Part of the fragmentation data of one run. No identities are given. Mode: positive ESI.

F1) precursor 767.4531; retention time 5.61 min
163.1114 15
209.1199 11
211.0946 12
213.1106 8
227.1289 11
287.1622 9
295.2261 9
437.2142 14
579.3483 19
581.3336 7
723.4204 8
747.4402 10
765.4290 18
767.4561 100

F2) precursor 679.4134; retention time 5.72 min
127.0730 11
184.0699 12
191.1031 8
273.1889 8
277.2114 8
311.2897 9
357.1873 8
377.2349 9
399.2383 8
461.2430 12
491.3117 12
493.2408 9
677.3650 39
679.4161 100

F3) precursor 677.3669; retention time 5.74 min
149.0999 10
184.0765 18
189.1103 9
213.1315 10
227.1275 16
433.3069 14
435.2499 8
443.2484 8
487.2997 9
493.2446 7
515.3143 15
516.3185 8
675.3931 11
677.3701 100

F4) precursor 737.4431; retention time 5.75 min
175.1579 7
227.1320 9
387.2380 8
409.2198 16
413.2445 8
465.3198 7
549.3245 17
550.3382 10
553.3655 7
577.3359 15
582.3228 11
735.2644 7
735.4232 22
737.4448 100

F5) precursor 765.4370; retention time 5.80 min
121.1018 5
165.0930 5
189.1138 5
211.0944 6
227.1239 16
287.1420 5
311.2953 6
351.2120 6
465.2875 5
577.3338 13
578.3367 5
593.3361 5
763.4303 15
765.4346 100

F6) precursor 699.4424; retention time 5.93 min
109.1009 4
131.0845 4
149.0958 4
177.1135 3
179.1080 3
189.1341 4
205.1315 4
227.1293 6
245.1383 6
283.2655 7
401.2641 4
696.4562 3
697.4003 4
699.4433 100

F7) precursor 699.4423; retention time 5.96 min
89.0604 8
133.0876 5
151.1101 4
161.0943 4
163.1093 5
189.1158 6
227.1269 6
311.2942 6
341.1966 5
401.2324 5
509.3420 4
511.3505 5
697.4257 15
699.4424 100

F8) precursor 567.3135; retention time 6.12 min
107.0863 10
227.1994 17
321.2359 12
371.2400 11
379.2148 15
380.2029 10
393.2235 19
418.2224 10
423.1990 14
423.2426 11
564.3599 15
565.2913 12
565.3705 12
567.3123 100

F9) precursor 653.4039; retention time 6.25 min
228.1271 4
241.1544 5
283.1669 5
353.2007 4
399.2420 6
421.3047 4
432.2375 4
465.2918 4
609.3589 14
635.4033 4
650.4156 5
651.3558 5
651.4151 5
653.4021 100

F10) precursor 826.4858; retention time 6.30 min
125.0946 11
171.1012 9
189.1136 33
227.1274 100
228.1335 15
239.2384 8
245.1388 89
246.1399 11
283.2570 10
313.2725 81
314.2764 32
483.3649 43
484.3702 21
823.4756 8

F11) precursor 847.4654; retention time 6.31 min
89.0608 6
125.0963 4
131.0707 5
133.0864 6
177.1110 4
201.0894 4
227.1288 5
245.1369 10
283.2591 9
313.2702 5
387.2083 4
591.2230 6
659.3657 7
847.4647 100

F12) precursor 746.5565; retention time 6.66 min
87.0443 5
89.0609 8
131.0703 4
133.0852 26
134.0874 6
175.0943 4
177.1112 14
221.1375 6
227.1238 4
283.2608 100
284.2650 26
285.2743 4
311.2923 5
312.2937 3

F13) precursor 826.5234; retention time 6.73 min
89.0602 9
102.0683 7
117.0932 4
124.0829 4
133.0854 20
177.1118 12
221.1355 5
265.1609 3
283.1744 5
283.2625 100
284.2652 15
285.2683 5
311.2943 9
312.2957 3

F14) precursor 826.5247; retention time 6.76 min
89.0599 12
133.0860 20
177.1123 13
184.0737 6
283.2631 100
284.2671 22
285.2681 4
311.2954 8
421.2457 4
745.4119 4
814.2355 5
823.5347 5
824.5416 4
824.7401 7

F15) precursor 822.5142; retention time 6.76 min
89.0611 8
113.0575 4
133.0867 23
134.0902 4
144.0798 4
168.1084 3
177.1118 15
255.2345 5
283.2625 100
284.2671 21
285.2693 4
311.2969 6
377.2142 5
421.2414 4

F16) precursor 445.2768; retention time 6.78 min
85.0620 3
97.0657 4
107.0790 3
169.0865 3
198.0359 3
198.0836 3
255.2319 15
256.2146 3
257.2389 3
265.1383 3
371.1976 3
413.1962 3
443.1562 3
443.3336 100

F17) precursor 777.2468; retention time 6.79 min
89.0607 3
133.0865 18
177.1133 11
188.1064 4
210.1166 3
221.1406 5
239.2359 3
255.2317 13
283.1754 7
283.2636 100
284.2665 25
311.2949 6
377.2166 7
421.2408 3

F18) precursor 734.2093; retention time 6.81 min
89.0602 8
133.0857 17
177.1120 15
188.1035 5
221.1384 4
255.2304 8
256.2329 4
283.1742 4
283.2627 100
284.2658 24
311.2936 12
312.2979 6
333.1888 4
421.2448 4

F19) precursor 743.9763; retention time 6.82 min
89.0603 12
109.1053 6
124.0800 6
133.0859 26
177.1124 15
221.1377 7
227.1270 7
283.1729 6
283.2621 100
284.2654 26
311.2955 12
327.2009 4
333.1931 5
377.2136 6

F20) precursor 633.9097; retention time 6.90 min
89.0613 29
133.0875 17
177.1127 37
184.0706 11
283.2629 100
284.2668 28
285.2697 11
311.2928 38
312.2978 20
317.1666 12
331.1690 15
333.1729 11
377.2175 14
631.4117 19

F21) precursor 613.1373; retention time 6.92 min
89.0630 14
107.0850 13
133.0860 27
136.1227 11
159.1111 11
177.1123 28
239.1536 10
283.2621 100
284.2627 16
309.2749 10
311.2953 72
312.2909 18
377.2126 15
421.2409 11

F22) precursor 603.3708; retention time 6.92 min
95.0882 16
125.0972 14
133.0874 32
177.1116 25
254.1444 14
283.2620 100
284.2668 26
311.2928 41
312.2980 19
373.2674 12
421.2446 20
427.3244 14
481.2785 11
601.3904 22

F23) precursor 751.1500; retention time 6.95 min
89.0612 10
102.0667 6
133.0857 21
177.1125 12
239.1506 7
283.1749 6
283.2621 100
284.1769 5
284.2662 24
311.2919 34
312.2954 9
377.2138 6
421.2385 7
749.4359 7

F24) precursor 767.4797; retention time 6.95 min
89.0604 11
133.0875 15
166.0880 6
177.1114 16
188.1024 5
283.1752 7
283.2630 16
284.2657 5
311.2934 100
312.2980 23
377.2148 5
657.3647 5
765.4623 5
765.5198 6

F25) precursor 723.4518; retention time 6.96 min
89.0605 11
133.0858 13
166.0925 9
177.1116 13
184.0722 7
221.1406 10
283.2621 100
284.2673 24
311.2949 25
312.2979 8
377.2144 8
721.4447 16
721.4937 10
723.4594 12

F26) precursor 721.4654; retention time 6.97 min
89.0608 14
133.0858 15
177.1118 13
184.0736 4
283.1751 8
283.2627 100
284.2653 20
311.2943 26
312.2953 11
333.1855 5
377.2129 4
421.2418 6
551.3134 4
719.4377 8

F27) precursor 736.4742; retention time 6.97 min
89.0611 10
133.0866 23
177.1125 17
188.1011 6
283.1756 5
283.2621 37
284.2686 9
311.2937 100
312.2968 26
313.3012 5
327.1970 5
377.2119 4
525.2959 5
736.4706 6

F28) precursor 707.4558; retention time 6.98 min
87.0445 6
89.0614 9
133.0852 19
177.1119 15
227.1295 9
239.2323 6
283.2625 100
284.2662 21
311.2940 23
312.3005 7
519.3265 7
705.4199 8
705.4847 8
707.4495 18

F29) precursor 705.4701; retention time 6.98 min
89.0609 8
113.0591 5
133.0851 14
149.0606 5
177.1122 12
189.1105 7
227.1234 5
283.2622 100
284.2669 26
311.2934 37
312.2982 8
327.2100 6
333.1914 7
387.2324 5

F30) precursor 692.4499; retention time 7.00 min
89.0609 10
125.0945 7
133.0860 8
177.1105 8
189.1104 6
213.1129 6
221.1376 5
227.1240 6
283.1745 7
283.2627 100
284.2657 13
311.2935 36
312.2922 6
421.2346 6

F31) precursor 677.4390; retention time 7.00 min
89.0598 6
133.0860 18
177.1124 8
199.0931 12
221.1386 7
245.1385 6
283.2632 100
284.2670 32
311.2929 22
312.2972 6
333.1896 7
377.2130 11
513.3712 6
675.4427 7

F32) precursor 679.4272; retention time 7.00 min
89.0598 8
133.0851 14
177.1126 16
227.1294 9
232.1239 7
283.1734 8
283.2625 100
284.2671 40
311.2944 42
312.2946 14
313.2805 7
377.2212 17
677.4525 11
679.4212 16

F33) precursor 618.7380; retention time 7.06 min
89.0615 21
121.0445 14
133.0879 29
177.1100 22
221.1368 14
283.2624 100
284.2674 17
311.2911 37
377.2171 14
393.9696 18
455.9818 22
477.9890 21
540.0068 29
562.3554 12

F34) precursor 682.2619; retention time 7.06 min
89.0599 6
133.0862 18
144.0769 4
146.0936 4
177.1120 15
188.1022 7
199.0943 3
210.1160 3
221.1375 4
283.1721 6
311.2938 100
312.2960 30
377.2150 4
613.3388 3

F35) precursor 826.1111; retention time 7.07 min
89.0603 11
133.0850 20
155.0977 6
177.1108 35
254.1360 7
283.2619 54
284.2621 9
311.2927 100
312.2966 18
313.2970 10
377.2137 6
421.2378 7
507.2709 6
823.5635 8

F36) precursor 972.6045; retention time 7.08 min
87.0447 4
89.0603 10
133.0857 25
146.0937 4
155.0964 3
177.1113 17
201.1074 4
210.1189 3
221.1364 6
243.1168 3
283.1733 6
311.2927 100
312.2961 31
327.1993 3

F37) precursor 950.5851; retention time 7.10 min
89.0600 9
113.0594 3
133.0858 20
146.0912 6
166.0874 5
177.1107 11
221.1407 4
283.1721 4
311.2916 100
312.2945 20
313.2970 4
421.2373 4
615.4170 5
616.4225 9

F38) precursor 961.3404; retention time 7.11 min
89.0594 9
117.0898 10
133.0850 29
159.1035 4
175.0961 5
177.1111 11
178.1119 4
188.0997 4
221.1365 5
283.1740 5
311.2919 100
312.2946 25
313.2985 7
632.4097 5

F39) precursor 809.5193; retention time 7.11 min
89.0605 6
95.0845 4
133.0851 12
144.0714 4
177.1102 8
188.1019 4
283.1735 4
283.2606 100
284.2655 24
285.2651 5
311.2914 24
312.2946 4
353.2654 6
807.4830 4

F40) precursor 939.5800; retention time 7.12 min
89.0600 11
117.0904 6
133.0851 22
166.0879 4
177.1112 18
188.1031 7
221.1368 9
283.1736 6
311.2914 100
312.2937 28
313.3007 5
349.1850 4
377.2114 5
397.2419 4

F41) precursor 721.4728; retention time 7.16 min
89.0607 4
133.0860 12
144.0763 3
166.0892 3
177.1121 9
221.1382 3
283.1765 3
283.2632 100
284.2666 21
285.2692 3
311.2941 30
312.2972 9
377.2146 4
421.2401 3

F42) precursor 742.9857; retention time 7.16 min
89.0595 3
133.0872 10
177.1129 12
188.1045 2
283.2629 100
284.1719 2
284.2668 25
285.2695 7
311.2926 17
312.3001 2
327.2881 3
333.1894 3
377.2137 3
421.2420 3

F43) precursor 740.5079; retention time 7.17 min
89.0605 9
117.0933 7
133.0876 13
144.0755 6
177.1132 11
283.2624 100
284.2651 23
311.2936 32
312.2972 5
333.1873 4
421.2502 4
595.3301 5
679.4225 4
727.4001 6

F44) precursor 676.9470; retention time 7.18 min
89.0606 4
133.0863 10
144.0773 3
177.1126 6
283.1765 2
283.2633 100
284.2663 17
311.2943 20
312.2973 5
377.2153 3

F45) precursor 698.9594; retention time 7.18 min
89.0605 3
133.0864 8
177.1125 4
221.1385 2
283.1748 2
283.2631 100
284.2665 17
285.2690 2
311.2943 9
312.2956 3
377.2122 2

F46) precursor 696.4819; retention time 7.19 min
89.0602 4
133.0862 9
177.1123 6
283.1744 2
283.2628 100
284.2662 19
311.2936 19
312.2978 8
333.1893 2
377.2143 3
421.2383 2

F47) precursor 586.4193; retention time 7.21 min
95.0845 5
133.0860 7
156.0785 3
176.1060 4
177.1145 8
237.1305 5
283.2643 100
284.2667 19
311.2959 6
317.1734 7
377.2148 4
411.3621 15
465.2576 4
584.3546 4

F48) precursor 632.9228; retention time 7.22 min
133.0865 4
177.1129 2
283.2645 100
284.2679 16
311.2957 4
377.2153 2

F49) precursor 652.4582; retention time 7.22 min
89.0608 4
133.0867 9
177.1130 7
221.1395 2
283.2643 100
284.2672 19
311.2953 12
312.2985 4
377.2166 4

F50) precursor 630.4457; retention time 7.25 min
89.0613 8
95.0876 2
133.0865 8
177.1140 6
283.2644 100
284.2669 21
311.2943 13
312.2996 4
333.1922 2
375.1977 2
377.2151 2

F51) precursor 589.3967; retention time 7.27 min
89.0603 2
133.0861 5
177.1122 3
283.2637 100
284.2671 21
285.2700 3
377.2143 2

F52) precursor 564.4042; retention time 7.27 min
89.0604 2
133.0864 3
283.2637 100
284.2669 14

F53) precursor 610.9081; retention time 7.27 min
133.0860 6
135.1189 4
149.1300 3
175.1476 5
199.0998 3
221.1368 3
283.2634 100
284.2652 25
285.2705 5
311.2963 15
312.2932 7
395.3667 4
547.3447 4
569.3199 5

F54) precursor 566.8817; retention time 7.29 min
89.0603 3
133.0861 5
177.1117 3
283.2633 100
284.2663 20
285.2694 2
333.1884 2
377.2147 2

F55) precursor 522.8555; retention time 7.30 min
133.0868 2
283.2637 100
284.2667 14

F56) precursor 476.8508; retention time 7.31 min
89.0598 3
111.1152 3
134.0918 3
177.1142 4
199.1049 2
251.0496 5
278.1328 2
283.2635 100
284.2655 23
307.1106 5
313.2710 2
363.1677 3
415.2263 2
437.2315 3

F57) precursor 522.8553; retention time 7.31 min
89.0608 2
133.0859 3
283.2635 100
284.2662 16
285.2691 2

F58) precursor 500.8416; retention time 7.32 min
133.0859 3
283.2631 100
284.2662 15
285.2686 2
377.2149 2

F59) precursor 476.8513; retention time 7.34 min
95.0861 3
283.2632 100
284.2663 18
377.2138 3

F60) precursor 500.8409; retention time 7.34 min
95.0862 3
133.0867 4
177.1109 2
283.2624 100
284.2661 20
285.2681 2
333.1866 4
377.2150 4

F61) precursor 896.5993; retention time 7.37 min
133.0859 2
283.2618 9
284.2657 8
285.2695 2
311.2935 1
892.6456 1
896.5986 100

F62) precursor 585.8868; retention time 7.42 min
89.0611 10
107.0833 14
109.1017 12
133.0871 10
177.1149 11
261.1527 9
283.1766 12
283.2628 18
311.2940 100
312.2972 24
334.1923 10
377.2159 16
397.2768 11
583.3805 16

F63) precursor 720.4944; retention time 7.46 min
89.0610 15
133.0872 23
177.1118 10
199.0950 4
283.2631 47
284.2668 9
311.2936 100
312.2973 23
331.1678 4
339.3264 8
513.3420 4
717.4782 5
718.4855 8
720.4933 77

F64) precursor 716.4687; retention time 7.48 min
89.0597 9
124.0807 5
133.0860 15
177.1114 12
221.1356 4
227.1264 4
283.2630 51
284.2661 15
311.2939 100
312.2965 21
313.2999 6
333.1910 5
339.3208 5
377.2145 8

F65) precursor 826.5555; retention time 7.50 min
133.0854 17
177.1128 29
227.1290 15
251.1358 13
283.2625 100
284.2678 29
309.2799 94
310.2811 20
311.2518 13
311.2943 69
312.2975 45
339.3277 15
823.4651 13
824.5416 13

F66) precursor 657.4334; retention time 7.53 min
133.0860 21
166.0888 5
177.1131 18
189.1622 6
221.1358 9
283.2628 17
311.2942 100
312.2966 28
339.3235 9
377.2139 6
421.2422 6
569.3193 5
655.4612 8
657.4333 9

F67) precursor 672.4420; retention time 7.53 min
109.1036 10
133.0859 19
149.1054 8
171.0991 10
177.1145 12
215.1337 9
221.1345 8
283.2621 52
284.2672 8
311.2944 100
312.2994 29
340.3241 8
421.2381 8
657.3674 9

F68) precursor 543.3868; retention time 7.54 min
119.0830 5
187.1480 7
189.1137 8
233.1185 5
249.1259 5
283.2659 5
297.2781 18
298.2772 11
317.2117 6
333.2372 5
481.3365 5
540.3934 6
541.3846 5
543.3846 100

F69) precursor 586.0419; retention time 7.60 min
89.0611 10
133.0861 11
177.1122 13
188.1027 6
199.0976 5
239.1473 6
283.2597 8
311.2941 100
312.2976 21
349.1879 5
377.2141 10
421.2427 5
539.3569 9
554.8725 4

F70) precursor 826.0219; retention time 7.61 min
117.0909 6
133.0870 19
177.1145 9
184.0722 6
283.1758 7
283.2623 20
309.2781 5
311.2938 100
312.2983 28
333.1896 5
377.2157 7
421.2410 6
823.5475 5
826.0182 47

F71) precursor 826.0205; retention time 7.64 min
89.0605 7
133.0840 8
177.1104 16
221.1414 8
283.1740 9
283.2632 22
284.2658 13
309.2829 6
311.2941 100
312.2975 33
377.2172 7
421.2888 5
823.5417 8
826.0200 43

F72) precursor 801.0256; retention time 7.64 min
89.0596 3
133.0864 9
166.0907 2
177.1123 7
221.1351 3
283.2628 7
284.2655 3
311.2940 100
312.2971 21
313.3019 2
377.2157 3
421.2408 2
798.5375 3
799.0422 3

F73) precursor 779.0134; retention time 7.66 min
89.0604 5
133.0863 13
177.1115 7
188.1026 2
283.1726 2
283.2628 10
284.2648 3
311.2942 100
312.2979 28
313.3015 4
377.2134 4
421.2398 3
776.5237 6
777.0255 7

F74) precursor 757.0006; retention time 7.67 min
89.0610 3
133.0860 7
144.0775 2
166.0901 2
177.1125 5
283.2626 5
311.2943 100
312.2980 22
313.3004 4
377.2138 2

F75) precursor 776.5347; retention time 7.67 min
89.0592 5
133.0864 10
166.0899 2
177.1116 5
221.1364 3
283.2623 35
284.2657 10
311.2937 100
312.2975 17
313.3008 3
377.2141 3
421.2408 4
485.3045 3
776.5275 7

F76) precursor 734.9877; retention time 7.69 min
89.0604 2
133.0863 7
177.1120 5
283.2632 4
311.2942 100
312.2970 19
313.3010 2
377.2148 2

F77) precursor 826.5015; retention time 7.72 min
89.0611 19
133.0858 26
177.1103 41
184.0718 27
283.1734 22
283.2631 86
311.2942 100
312.2983 39
381.2981 31
467.3102 16
467.3470 58
468.3564 16
822.5263 14
823.5189 18

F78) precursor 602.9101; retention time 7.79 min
133.0863 3
311.2945 100
312.2977 18
313.3000 2

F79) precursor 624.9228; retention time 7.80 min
89.0598 2
133.0862 5
177.1116 3
311.2948 100
312.2973 22
313.2999 3
622.0287 3

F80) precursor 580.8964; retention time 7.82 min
133.0859 3
311.2945 100
312.2972 19
313.3003 2

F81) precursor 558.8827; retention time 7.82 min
133.0861 3
311.2943 100
312.2975 16
313.2999 2

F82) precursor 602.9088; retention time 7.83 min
89.0602 6
95.0890 4
109.1028 3
131.0697 3
133.0876 9
177.1117 4
311.2935 100
312.2955 27
313.3015 3
333.1899 2
377.2131 3
421.2426 3
539.3510 3
543.3578 3

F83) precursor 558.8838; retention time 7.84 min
89.0599 2
133.0865 3
311.2945 100
312.2980 17
313.2995 2

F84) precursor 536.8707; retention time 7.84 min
133.0864 2
311.2944 100
312.2976 16

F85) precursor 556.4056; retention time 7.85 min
89.0601 3
95.0851 2
133.0860 5
177.1121 2
311.2944 100
312.2973 22
313.2996 3

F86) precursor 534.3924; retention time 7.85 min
89.0610 2
133.0863 3
311.2943 100
312.2977 18

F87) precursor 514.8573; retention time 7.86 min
89.0605 2
95.0863 2
133.0858 3
311.2945 100
312.2975 19
313.3014 2
377.2137 2

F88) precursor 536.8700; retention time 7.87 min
89.0600 3
133.0865 4
311.2943 100
312.2977 23
313.3011 3
377.2152 2
421.2402 2

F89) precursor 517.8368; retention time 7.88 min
95.0862 2
133.0860 3
177.1111 2
311.2940 100
312.2973 28
313.3011 4
333.1870 3
377.2125 2
517.8362 47

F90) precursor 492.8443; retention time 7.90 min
95.0841 2
109.1018 3
133.0872 4
177.1136 2
311.2940 100
312.2957 24
313.3000 5
377.2142 3
421.2360 3
481.2675 3
482.2641 2

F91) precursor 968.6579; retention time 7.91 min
89.0598 1
133.0849 1
177.1139 1
283.2624 5
284.2673 1
311.2934 12
312.2978 8
313.3002 3
964.7003 1
965.6920 1
968.6570 100

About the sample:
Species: Homo sapiens
Acquired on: maXis
Sample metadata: treatment: immunosuppressant therapy after organ transplant; extract: methanol 100%; time: lab visit; side: Right; material: face skin swab; clinical group: transplant recipients, chronic illness; method: reverse phase C18, ESI positive, maXis Impact HD
Dataset: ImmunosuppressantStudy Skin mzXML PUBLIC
